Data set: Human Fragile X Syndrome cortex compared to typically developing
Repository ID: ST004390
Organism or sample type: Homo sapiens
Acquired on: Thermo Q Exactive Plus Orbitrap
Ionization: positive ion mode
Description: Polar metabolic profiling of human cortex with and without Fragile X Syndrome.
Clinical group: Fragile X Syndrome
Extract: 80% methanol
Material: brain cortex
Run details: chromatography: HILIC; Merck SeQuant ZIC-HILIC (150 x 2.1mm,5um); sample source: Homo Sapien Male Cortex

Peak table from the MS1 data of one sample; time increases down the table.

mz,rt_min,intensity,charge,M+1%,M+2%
219.138,1.84,2.1e5,-,-,-
225.148,1.84,2.1e5,-,-,-
271.154,1.84,2.1e5,-,-,-
232.100,1.84,1.9e5,-,-,-
207.138,1.84,1.7e5,-,-,-
813.686,1.84,1.7e5,-,-,-
135.117,1.84,1.7e5,-,-,-
149.132,1.84,1.5e5,-,-,-
121.065,1.84,1.3e5,-,-,-
334.186,1.84,1.2e5,-,-,-
239.128,1.84,1.1e5,-,-,-
223.169,1.84,1.1e5,-,-,-
342.248,1.84,1.1e5,-,-,-
364.233,1.84,9.9e4,-,-,-
262.147,1.84,9.9e4,-,-,-
189.127,1.84,9.8e4,-,-,-
143.107,1.84,9.4e4,-,-,-
355.211,1.84,8.9e4,-,-,-
511.172,1.84,8.7e4,-,-,-
302.196,1.84,8.6e4,-,-,-
249.185,1.84,7.9e4,-,-,-
225.112,1.84,7.5e4,-,-,-
265.143,1.84,7.4e4,-,-,-
309.227,1.84,6.9e4,-,-,-
392.227,1.84,5.8e4,-,-,-
233.117,1.87,5.4e5,-,-,-
179.107,1.87,5.2e5,-,-,-
251.128,1.87,4.4e5,-,-,-
153.091,1.87,3.6e5,-,-,-
107.086,1.87,2.6e5,-,-,-
99.081,1.87,2.6e5,-,-,-
205.122,1.87,2.5e5,-,-,-
316.102,1.87,2.5e5,-,-,-
151.112,1.87,2.4e5,-,-,-
197.117,1.87,2.3e5,-,-,-
335.221,1.87,2.0e5,-,-,-
85.065,1.87,2.0e5,-,-,-
122.027,1.87,1.8e5,-,-,-
301.216,1.87,1.7e5,-,-,-
317.211,1.87,1.6e5,-,-,-
161.096,1.87,1.5e5,-,-,-
334.113,1.87,1.5e5,-,-,-
217.122,1.87,1.5e5,-,-,-
253.143,1.87,1.5e5,-,-,-
260.149,1.87,1.5e5,-,-,-
129.091,1.87,1.4e5,-,-,-
482.360,1.87,1.3e5,-,-,-
161.132,1.87,1.3e5,-,-,-
185.117,1.87,1.3e5,-,-,-
189.112,1.87,1.3e5,-,-,-
338.217,1.87,1.2e5,-,-,-
398.238,1.87,1.2e5,-,-,-
285.169,1.87,1.1e5,-,-,-
153.127,1.87,1.1e5,-,-,-
371.326,1.87,1.0e5,-,-,-
257.138,1.87,9.9e4,-,-,-
235.169,1.87,9.7e4,-,-,-
340.196,1.87,9.7e4,-,-,-
235.111,1.87,9.6e4,-,-,-
508.340,1.87,9.5e4,-,-,-
348.201,1.87,8.2e4,-,-,-
113.060,1.89,6.0e5,-,-,-
99.044,1.89,5.4e5,-,-,-
109.101,1.89,5.1e5,-,-,-
118.065,1.89,4.7e5,-,-,-
177.127,1.89,4.0e5,-,-,-
131.070,1.89,3.5e5,-,-,-
171.102,1.89,2.9e5,-,-,-
223.133,1.89,2.1e5,-,-,-
105.070,1.89,2.0e5,-,-,-
281.196,1.89,2.0e5,-,-,-
169.122,1.89,1.8e5,-,-,-
262.165,1.89,1.8e5,-,-,-
289.165,1.89,1.8e5,-,-,-
298.147,1.89,1.8e5,-,-,-
251.185,1.89,1.7e5,-,-,-
111.044,1.89,1.6e5,-,-,-
207.123,1.89,1.5e5,-,-,-
197.154,1.89,1.5e5,-,-,-
306.191,1.89,1.4e5,-,-,-
191.107,1.89,1.3e5,-,-,-
165.127,1.89,1.2e5,-,-,-
95.050,1.89,1.2e5,-,-,-
394.243,1.89,1.2e5,-,-,-
181.086,1.89,1.1e5,-,-,-
249.148,1.89,9.0e4,-,-,-
350.217,1.89,8.6e4,-,-,-
159.117,1.89,8.4e4,-,-,-
73.065,1.89,8.0e4,-,-,-
496.377,1.89,7.7e4,-,-,-
211.096,1.89,7.5e4,-,-,-
121.101,1.92,6.0e5,-,-,-
103.956,1.92,5.6e5,-,-,-
119.086,1.92,5.6e5,-,-,-
141.091,1.92,5.5e5,-,-,-
137.096,1.92,5.4e5,-,-,-
530.529,1.92,5.0e5,1,40,-
172.112,1.92,4.9e5,-,-,-
109.065,1.92,4.6e5,-,-,-
139.075,1.92,4.3e5,-,-,-
